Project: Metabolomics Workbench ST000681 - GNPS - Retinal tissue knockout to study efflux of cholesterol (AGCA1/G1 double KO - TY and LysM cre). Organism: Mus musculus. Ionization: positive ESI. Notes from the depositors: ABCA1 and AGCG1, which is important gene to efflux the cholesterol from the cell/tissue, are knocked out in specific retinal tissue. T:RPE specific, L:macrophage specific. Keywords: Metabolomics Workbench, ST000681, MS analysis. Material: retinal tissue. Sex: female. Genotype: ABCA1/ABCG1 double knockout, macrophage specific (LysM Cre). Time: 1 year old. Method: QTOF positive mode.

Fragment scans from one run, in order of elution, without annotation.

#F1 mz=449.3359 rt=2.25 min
M/Z	I
449.3377	21
413.2668	100
399.3047	51
383.3323	3
383.1993	14
355.2835	10
301.1424	8
59.0637	34

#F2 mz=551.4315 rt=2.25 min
M/Z	I
551.4346	28
449.3399	26
413.2646	100
399.3080	45
383.2001	14
355.2844	9
331.2157	12
313.2055	22
301.1380	5
119.0871	7

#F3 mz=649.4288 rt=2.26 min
M/Z	I
649.4249	62
633.4540	100
591.4258	4
573.4160	27
553.2514	24
355.2826	3

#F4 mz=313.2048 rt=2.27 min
M/Z	I
313.2093	25
295.1936	10
205.0876	16
149.0223	100
121.1050	4
91.0547	46
69.0708	3
59.0637	4
57.0717	5

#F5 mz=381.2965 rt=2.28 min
M/Z	I
381.2978	100
373.2550	25
373.2200	35
356.3234	11
335.2152	9
331.2143	6
313.2121	11
313.1544	10
205.0879	9
149.0231	19

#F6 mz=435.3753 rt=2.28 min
M/Z	I
435.3762	24
400.3153	9
381.2981	100
381.2438	20
381.1928	12
373.2875	10
373.2594	9
373.2222	27
334.2599	12
59.0638	17

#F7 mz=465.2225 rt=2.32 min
M/Z	I
429.3735	7
429.2386	19
342.3729	100
331.1462	15
301.2137	3
301.1406	14
235.1473	16
223.1487	3
220.1244	5

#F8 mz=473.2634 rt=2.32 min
M/Z	I
473.2622	29
465.3517	8
429.3763	5
429.2388	18
342.3734	100
331.1484	19
301.1409	10
235.1489	21
220.1260	9
59.0637	19

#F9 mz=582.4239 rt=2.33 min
M/Z	I
582.4177	3
561.3738	57
561.2881	3
524.3655	36
523.3234	5
523.2665	8
492.3430	100
433.2729	7
184.0730	4

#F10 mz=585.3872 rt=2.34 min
M/Z	I
568.4459	32
561.3760	62
524.3693	61
523.2740	12
492.3452	100
372.2307	85
371.2271	80
177.1124	20
133.0861	38
89.0613	12

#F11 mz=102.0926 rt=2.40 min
M/Z	I
102.0925	30
60.0841	46
60.0474	100

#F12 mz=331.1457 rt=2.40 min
M/Z	I
331.1451	24
314.1442	12
281.1735	7
235.1502	25
220.1273	28
207.0901	12
206.0894	15
151.0286	95
150.0262	100
149.0236	67
